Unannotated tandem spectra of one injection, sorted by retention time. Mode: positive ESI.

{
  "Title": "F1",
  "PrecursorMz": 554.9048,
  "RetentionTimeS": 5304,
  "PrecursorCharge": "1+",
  "masses": [298.3351, 469.4586, 470.3690, 497.3773, 536.5867, 537.8651],
  "heights": [3, 4, 5, 2, 9, 100]
}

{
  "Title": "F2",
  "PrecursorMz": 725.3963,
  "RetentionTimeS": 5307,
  "masses": [333.3286, 340.0335, 351.4021, 365.3367, 385.2014, 578.6396, 580.8441, 608.1230, 608.8304, 609.4358, 627.6810, 640.3118, 665.5908, 666.6881, 667.6393, 682.5963, 683.7385, 696.0763, 706.7993, 707.8862, 708.6160, 716.6916],
  "heights": [30, 31, 100, 12, 7, 8, 9, 9, 40, 10, 31, 10, 20, 42, 36, 9, 8, 7, 42, 42, 39, 7]
}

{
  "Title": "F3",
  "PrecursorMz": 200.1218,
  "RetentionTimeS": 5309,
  "masses": [71.0303, 86.0137, 100.1016, 103.0018, 111.9389, 115.1369, 123.0262, 136.9234, 140.1020, 140.8439, 142.0849, 145.0711, 154.1703, 158.0147, 158.8864, 159.9792, 182.1560, 183.1219],
  "heights": [6, 65, 78, 70, 13, 15, 12, 17, 77, 10, 6, 6, 45, 7, 74, 7, 38, 100]
}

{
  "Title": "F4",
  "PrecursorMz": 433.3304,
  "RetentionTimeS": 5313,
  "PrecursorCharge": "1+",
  "masses": [85.0783, 127.0822, 141.1037, 149.0095, 154.1723, 167.0114, 268.0902, 275.0560, 287.1263, 289.2350, 293.1179, 307.2719, 320.9857, 323.0121, 373.1963, 375.3793, 415.4540, 416.2564, 424.7662],
  "heights": [46, 71, 77, 23, 5, 3, 2, 100, 2, 91, 40, 28, 7, 4, 5, 4, 6, 9, 2]
}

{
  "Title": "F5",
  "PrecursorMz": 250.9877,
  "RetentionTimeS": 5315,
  "masses": [153.0692, 167.9932, 176.0528, 223.9770, 241.9876, 250.9878],
  "heights": [2, 2, 3, 23, 100, 68]
}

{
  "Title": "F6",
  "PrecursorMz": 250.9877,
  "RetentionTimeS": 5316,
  "masses": [107.9568, 109.0799, 113.1278, 133.1335, 137.1533, 140.1530, 149.0748, 165.9897, 167.9763, 175.0514, 176.1577, 179.1135, 181.1691, 191.1397, 202.9628, 205.2400, 209.1595, 215.0984, 217.0355, 218.0492, 233.1349, 234.2293],
  "heights": [6, 6, 5, 10, 6, 5, 13, 7, 5, 11, 44, 9, 11, 72, 7, 23, 8, 19, 5, 4, 100, 12]
}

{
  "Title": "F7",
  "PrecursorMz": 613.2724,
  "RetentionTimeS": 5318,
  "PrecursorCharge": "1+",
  "masses": [239.2270, 264.2603, 339.9570, 355.0799, 356.1980, 357.1043, 358.1528, 385.4246, 470.2421, 528.3174, 529.4615, 553.4434, 555.4210, 571.0555, 577.5078, 578.8013, 586.9753, 595.0289, 595.7444, 596.4104, 597.0717, 605.6486],
  "heights": [29, 3, 15, 4, 6, 6, 14, 3, 3, 3, 4, 7, 9, 3, 4, 6, 5, 13, 19, 100, 4, 4]
}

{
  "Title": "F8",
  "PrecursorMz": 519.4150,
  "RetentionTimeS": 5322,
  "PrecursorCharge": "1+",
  "masses": [149.0772, 195.1327, 219.2394, 281.2229, 291.2961, 358.1830, 365.2377, 381.1192, 384.0224, 433.9996, 434.9747, 459.2988, 460.2075, 461.3632, 462.3068, 477.2510, 492.2745, 501.4676, 502.3474, 503.3045, 511.6590, 519.4218],
  "heights": [11, 10, 14, 20, 17, 13, 15, 13, 25, 15, 35, 16, 24, 58, 14, 16, 11, 100, 58, 26, 12, 76]
}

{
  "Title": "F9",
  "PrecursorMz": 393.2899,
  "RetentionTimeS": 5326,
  "masses": [149.0465, 150.0103, 151.0393, 155.1455, 167.0069, 168.0683, 169.0611, 262.1719, 263.2567, 271.2960, 279.3284, 280.2357, 281.1825, 295.1190, 308.7224, 319.2869, 332.9430, 335.2896, 350.2194, 351.2867, 375.2527, 376.2869],
  "heights": [34, 49, 35, 18, 3, 12, 5, 4, 8, 4, 12, 33, 56, 4, 8, 9, 4, 4, 3, 4, 36, 100]
}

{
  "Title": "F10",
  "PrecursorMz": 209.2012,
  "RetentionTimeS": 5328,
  "masses": [149.0074, 167.0202, 191.0229, 192.0227],
  "heights": [100, 56, 94, 2]
}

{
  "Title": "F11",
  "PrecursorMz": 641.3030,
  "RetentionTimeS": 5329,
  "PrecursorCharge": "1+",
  "masses": [165.1888, 249.2491, 267.2856, 284.2837, 285.1738, 339.9538, 353.1176, 454.9831, 510.5417, 524.7029, 555.3790, 567.5524, 581.2297, 582.2775, 583.4694, 620.9352, 622.1851, 623.0041, 624.2390],
  "heights": [2, 2, 54, 5, 2, 32, 2, 4, 3, 9, 2, 5, 6, 3, 6, 4, 3, 12, 100]
}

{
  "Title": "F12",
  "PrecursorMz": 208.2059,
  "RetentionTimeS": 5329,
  "masses": [100.1120, 208.2061],
  "heights": [1, 100]
}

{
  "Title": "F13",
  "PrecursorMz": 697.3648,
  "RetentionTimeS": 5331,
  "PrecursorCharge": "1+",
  "masses": [305.3726, 309.1620, 311.1994, 323.2985, 340.0276, 440.8986, 452.5040, 474.5062, 552.7620, 576.5081, 580.7242, 599.5282, 637.7020, 639.3570, 640.9683, 645.0131, 650.3970, 651.0857, 659.1122, 661.1768, 679.0947, 680.3253],
  "heights": [15, 4, 19, 82, 29, 5, 4, 3, 4, 3, 11, 6, 10, 9, 4, 3, 4, 6, 5, 4, 21, 100]
}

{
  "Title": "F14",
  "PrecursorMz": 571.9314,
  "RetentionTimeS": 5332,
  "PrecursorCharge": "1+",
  "masses": [263.2095, 270.3392, 283.1450, 349.3692, 350.2629, 355.3821, 383.4596, 403.2500, 431.0013, 432.2316, 450.4777, 457.2215, 465.2472, 484.2037, 492.5026, 501.4966, 513.5385, 514.4686, 554.5490, 555.5076, 563.1892, 564.0936],
  "heights": [7, 7, 8, 9, 9, 12, 24, 11, 29, 12, 9, 13, 12, 13, 8, 13, 16, 22, 78, 43, 100, 22]
}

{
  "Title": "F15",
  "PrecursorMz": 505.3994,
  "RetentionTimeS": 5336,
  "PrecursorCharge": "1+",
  "masses": [226.1374, 277.1936, 290.7331, 312.0243, 328.1551, 333.3442, 345.2663, 361.0959, 362.7378, 406.3307, 420.1247, 421.1185, 431.5124, 445.4297, 446.2223, 447.3529, 460.3345, 463.3730, 487.4618, 488.4145, 496.2788, 497.0554],
  "heights": [11, 11, 8, 11, 14, 8, 8, 18, 13, 13, 12, 9, 15, 21, 10, 17, 9, 10, 77, 26, 12, 100]
}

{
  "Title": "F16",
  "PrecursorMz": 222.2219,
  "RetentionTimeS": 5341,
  "masses": [109.1226, 110.0960, 136.1797, 152.2000, 162.1760, 178.2042, 181.1050, 182.0302, 186.2047, 204.1962, 205.2639, 207.0846],
  "heights": [5, 9, 26, 10, 11, 25, 16, 100, 5, 53, 78, 16]
}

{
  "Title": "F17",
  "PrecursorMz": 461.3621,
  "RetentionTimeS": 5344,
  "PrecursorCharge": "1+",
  "masses": [83.0792, 85.1077, 97.1011, 99.0901, 113.1460, 141.1263, 149.0044, 155.1146, 167.0504, 289.0730, 302.3398, 303.1697, 307.1801, 321.3121, 403.2186, 443.3573, 444.3917],
  "heights": [7, 43, 3, 47, 7, 90, 17, 63, 3, 100, 8, 81, 46, 33, 4, 5, 3]
}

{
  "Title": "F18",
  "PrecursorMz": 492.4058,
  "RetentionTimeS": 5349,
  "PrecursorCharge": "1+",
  "masses": [255.9984, 268.9865, 270.1727, 271.0836, 333.2640, 343.4218, 358.6806, 381.3401, 393.0025, 411.2554, 432.1651, 433.5143, 434.4616, 435.3999, 436.2539, 447.2744, 458.3343, 465.5110, 467.2729, 474.5358, 475.3784, 483.9494],
  "heights": [12, 15, 55, 9, 12, 9, 10, 11, 10, 15, 19, 16, 35, 10, 14, 100, 11, 9, 24, 88, 41, 26]
}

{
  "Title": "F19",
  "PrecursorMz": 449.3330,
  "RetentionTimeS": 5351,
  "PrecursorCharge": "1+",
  "masses": [85.0518, 100.1075, 127.0624, 141.0885, 142.1580, 143.1584, 149.1542, 150.1617, 289.2251, 290.1697, 291.1580, 308.2181, 309.3703, 322.1216, 347.2765, 363.8734, 364.9203, 389.3049, 390.2363, 431.3760, 432.4202, 433.2335],
  "heights": [50, 19, 3, 93, 88, 20, 10, 9, 35, 94, 100, 31, 45, 3, 4, 4, 7, 5, 4, 17, 4, 9]
}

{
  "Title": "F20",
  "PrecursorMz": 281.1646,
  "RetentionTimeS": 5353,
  "masses": [112.0784, 126.0541, 134.9465, 138.8405, 149.0237, 150.0269, 151.0285, 176.8373, 178.1185, 207.0713, 250.8046, 264.2421, 273.8465, 281.1631],
  "heights": [8, 11, 12, 9, 72, 100, 76, 10, 10, 10, 13, 17, 10, 27]
}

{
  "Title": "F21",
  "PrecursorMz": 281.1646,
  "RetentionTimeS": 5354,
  "masses": [149.0914, 150.0530, 151.1429, 182.1828, 205.0611, 206.0921, 207.0497, 221.1034, 224.2126, 245.2300, 263.2469],
  "heights": [9, 10, 16, 2, 19, 48, 100, 2, 2, 2, 11]
}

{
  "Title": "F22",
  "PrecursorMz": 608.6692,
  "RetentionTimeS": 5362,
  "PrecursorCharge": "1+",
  "masses": [296.3705, 297.3063, 352.3868, 353.4134, 552.3678, 590.7003, 591.6978],
  "heights": [20, 6, 29, 8, 8, 100, 71]
}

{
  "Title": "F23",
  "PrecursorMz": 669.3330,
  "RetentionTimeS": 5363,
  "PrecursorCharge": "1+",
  "masses": [277.3279, 283.3342, 295.2101, 311.3747, 325.1648, 340.0727, 340.9756, 436.0410, 470.6746, 534.9666, 550.8552, 551.9485, 552.7329, 567.0161, 609.7258, 610.3994, 611.5504, 650.7910, 652.1868, 653.5320, 660.9966],
  "heights": [10, 7, 77, 8, 2, 40, 3, 15, 3, 3, 5, 3, 12, 5, 7, 3, 3, 10, 100, 2, 2]
}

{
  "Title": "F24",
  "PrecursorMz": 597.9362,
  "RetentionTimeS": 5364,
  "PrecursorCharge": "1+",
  "masses": [173.1034, 305.1857, 367.3596, 369.2043, 379.1528, 413.3412, 429.3364, 455.4300, 513.1595, 514.0666, 524.4208, 526.3508, 535.4507, 537.8699, 538.6399, 540.4797, 553.5224, 562.4872, 571.4034, 579.8492, 580.6038, 581.5514],
  "heights": [9, 13, 14, 9, 10, 15, 14, 11, 16, 9, 10, 13, 9, 29, 28, 36, 11, 22, 8, 100, 41, 79]
}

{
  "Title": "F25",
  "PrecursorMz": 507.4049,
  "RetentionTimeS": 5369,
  "masses": [151.9554, 191.1061, 226.8492, 238.9836, 291.0139, 309.7586, 372.0636, 407.2126, 440.6714, 445.7717],
  "heights": [48, 100, 55, 75, 50, 60, 73, 55, 53, 55]
}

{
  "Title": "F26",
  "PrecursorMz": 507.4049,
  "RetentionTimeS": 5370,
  "masses": [224.0815, 225.0529, 247.1018, 271.0352, 272.8350, 340.2057, 370.8334, 392.3205, 395.0699, 396.0945, 407.2956, 409.3304, 422.0722, 423.1409, 433.4257, 447.1019, 448.1077, 449.7000, 465.2863, 489.2368, 490.3790, 495.5488],
  "heights": [17, 21, 22, 30, 18, 14, 13, 14, 69, 15, 25, 17, 18, 17, 14, 41, 45, 25, 21, 100, 42, 28]
}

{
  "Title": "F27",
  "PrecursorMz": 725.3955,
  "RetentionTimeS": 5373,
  "masses": [339.9544, 351.3020, 362.3969, 364.6831, 365.3095, 429.4507, 473.2605, 529.1697, 579.6959, 602.0485, 608.7806, 627.6201, 628.2310, 640.5229, 666.6334, 667.6921, 686.2645, 706.9534, 707.8904, 708.6162, 716.5551, 717.6370],
  "heights": [26, 100, 8, 6, 7, 5, 6, 5, 7, 8, 67, 33, 7, 10, 42, 8, 7, 22, 54, 32, 6, 11]
}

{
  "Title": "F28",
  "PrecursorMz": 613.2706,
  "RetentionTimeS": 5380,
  "masses": [239.2939, 264.1453, 335.3511, 339.9973, 355.1002, 356.0038, 357.1837, 358.0726, 359.0732, 431.1136, 443.3601, 528.0488, 553.3591, 555.2905, 567.4634, 570.6490, 578.3594, 593.8853, 594.6873, 595.5452, 596.2546, 596.9384],
  "heights": [66, 14, 6, 36, 14, 18, 17, 23, 9, 6, 6, 9, 5, 13, 6, 8, 13, 6, 11, 60, 100, 6]
}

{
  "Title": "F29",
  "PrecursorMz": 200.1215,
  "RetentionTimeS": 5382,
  "masses": [69.9107, 72.0185, 103.1430, 112.1473, 123.1618, 140.0431, 154.1179, 155.0554, 158.0447, 159.1439, 160.0826, 172.0557, 182.2195, 183.1586],
  "heights": [7, 17, 51, 10, 10, 90, 42, 8, 31, 23, 22, 25, 100, 76]
}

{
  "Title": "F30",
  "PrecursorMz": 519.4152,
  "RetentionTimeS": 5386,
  "masses": [121.0813, 167.1986, 221.1729, 249.7474, 267.1411, 274.1599, 309.2658, 329.2227, 387.3759, 434.1462, 434.9456, 453.7381, 459.2136, 461.5143, 474.1917, 491.2102, 501.5056, 502.4106, 503.2697, 504.9593, 510.9563, 513.4562],
  "heights": [9, 11, 9, 9, 12, 10, 9, 16, 10, 36, 10, 12, 27, 8, 9, 8, 100, 51, 10, 15, 8, 23]
}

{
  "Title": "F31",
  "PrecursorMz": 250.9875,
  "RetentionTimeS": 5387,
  "masses": [167.9940, 176.0530, 223.9768, 241.9875, 250.9878],
  "heights": [2, 3, 22, 100, 57]
}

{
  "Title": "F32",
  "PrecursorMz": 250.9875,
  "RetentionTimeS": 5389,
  "masses": [108.0378, 111.1422, 115.0531, 121.1046, 123.1478, 131.0526, 154.9117, 163.1179, 168.1263, 175.1491, 176.1194, 184.2380, 191.1326, 192.1306, 192.9442, 195.1689, 205.1978, 208.9922, 210.2434, 215.1781, 233.1897, 235.1958],
  "heights": [7, 3, 9, 3, 17, 5, 3, 6, 2, 18, 6, 2, 50, 5, 4, 7, 8, 7, 4, 31, 100, 6]
}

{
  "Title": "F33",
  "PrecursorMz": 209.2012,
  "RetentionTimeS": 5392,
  "masses": [149.0527, 167.0693, 190.1990, 191.0917],
  "heights": [100, 45, 4, 74]
}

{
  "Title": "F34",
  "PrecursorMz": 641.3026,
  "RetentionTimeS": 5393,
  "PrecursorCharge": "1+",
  "masses": [267.2203, 268.0914, 283.3182, 340.0795, 556.4421, 581.3600, 623.4319, 624.3001],
  "heights": [48, 3, 4, 18, 2, 2, 38, 100]
}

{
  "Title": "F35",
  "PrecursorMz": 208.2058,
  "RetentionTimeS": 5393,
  "masses": [207.1949, 208.0982, 208.1370, 208.1696, 208.2061, 208.2463],
  "heights": [1, 1, 1, 21, 100, 1]
}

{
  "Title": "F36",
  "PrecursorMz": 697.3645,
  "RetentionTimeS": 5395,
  "masses": [323.3619, 340.0583, 350.3969, 373.6778, 428.4499, 559.4830, 566.7753, 573.7468, 580.8558, 598.6099, 599.4379, 637.7614, 638.3651, 639.7789, 663.8616, 669.9708, 678.9248, 680.2129, 680.8453, 689.6302],
  "heights": [87, 16, 4, 2, 2, 5, 3, 8, 17, 2, 2, 7, 3, 3, 2, 2, 17, 100, 10, 3]
}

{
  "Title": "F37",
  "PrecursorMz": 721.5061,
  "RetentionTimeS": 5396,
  "masses": [184.1020, 255.1735, 419.4062, 461.7715, 472.1837, 492.4708, 533.2042, 557.5598, 580.4396, 595.3652, 596.4297, 597.5077, 606.6344, 633.7520, 661.3600, 662.3488, 663.3167, 686.4837, 702.9837, 703.7818, 704.8466, 705.5114],
  "heights": [54, 15, 24, 24, 17, 21, 15, 15, 30, 69, 31, 17, 27, 20, 46, 15, 23, 22, 16, 44, 84, 100]
}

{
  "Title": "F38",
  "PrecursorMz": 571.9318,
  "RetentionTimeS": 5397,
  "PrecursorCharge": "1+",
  "masses": [193.2237, 245.2271, 283.1936, 287.1804, 290.9904, 360.1949, 411.3044, 431.2364, 432.2135, 437.3770, 467.3944, 477.5504, 500.4744, 512.1300, 513.3123, 514.6116, 528.0203, 553.2273, 554.6319, 555.4448, 563.1261, 564.1794],
  "heights": [8, 7, 9, 7, 13, 10, 6, 33, 30, 10, 11, 8, 9, 29, 11, 7, 6, 16, 44, 18, 100, 19]
}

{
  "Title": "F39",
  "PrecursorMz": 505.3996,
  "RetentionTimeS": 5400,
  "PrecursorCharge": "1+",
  "masses": [285.0688, 297.2780, 335.2250, 341.0731, 351.4354, 361.0059, 364.2642, 383.2200, 389.2772, 412.3969, 417.4875, 418.4484, 431.1473, 443.0765, 445.9839, 447.5025, 462.4421, 469.1610, 487.4799, 488.6718, 489.6724, 497.0070],
  "heights": [10, 18, 11, 12, 31, 9, 21, 13, 11, 11, 15, 9, 12, 18, 11, 28, 11, 34, 100, 49, 15, 70]
}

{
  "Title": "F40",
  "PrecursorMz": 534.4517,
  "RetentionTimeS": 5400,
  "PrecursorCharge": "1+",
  "masses": [125.0534, 167.1434, 271.2025, 288.9101, 296.3297, 300.9099, 302.9090, 317.9102, 318.9170, 320.9205, 322.9127, 347.9224, 356.8456, 372.8437, 415.8604, 416.8597, 431.8499, 438.9999, 474.8726, 475.8745, 481.8506, 492.8819],
  "heights": [6, 6, 6, 18, 8, 9, 10, 9, 7, 7, 7, 17, 9, 7, 53, 12, 8, 6, 100, 29, 6, 10]
}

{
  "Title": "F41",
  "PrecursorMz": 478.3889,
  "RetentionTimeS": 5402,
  "masses": [102.1274, 167.9935, 263.9016, 304.9041, 322.9147, 360.8389, 418.8557, 419.8526],
  "heights": [4, 2, 4, 21, 23, 27, 6, 100]
}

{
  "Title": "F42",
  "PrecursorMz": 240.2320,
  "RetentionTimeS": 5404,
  "masses": [85.0994, 125.0843, 131.1105, 140.1330, 144.1413, 154.1754, 155.2018, 156.0439, 163.1981, 169.1890, 179.1801, 180.1889, 181.1333, 182.1139, 194.2234, 198.2422, 200.1112, 206.1308, 207.2621, 212.1723, 222.2031, 223.2192],
  "heights": [3, 8, 4, 19, 10, 21, 25, 5, 7, 48, 15, 93, 100, 84, 31, 19, 5, 13, 23, 10, 54, 51]
}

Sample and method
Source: Homo sapiens
Mass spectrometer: LTQ Orbitrap Velos
Study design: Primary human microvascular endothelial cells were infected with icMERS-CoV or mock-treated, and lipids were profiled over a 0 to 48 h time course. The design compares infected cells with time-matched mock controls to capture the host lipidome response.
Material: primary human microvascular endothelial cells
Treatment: icMERS-CoV infection
Extract: MPLEx chloroform phase (lipids)
Method: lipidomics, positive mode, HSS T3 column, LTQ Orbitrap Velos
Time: 36 h
Project: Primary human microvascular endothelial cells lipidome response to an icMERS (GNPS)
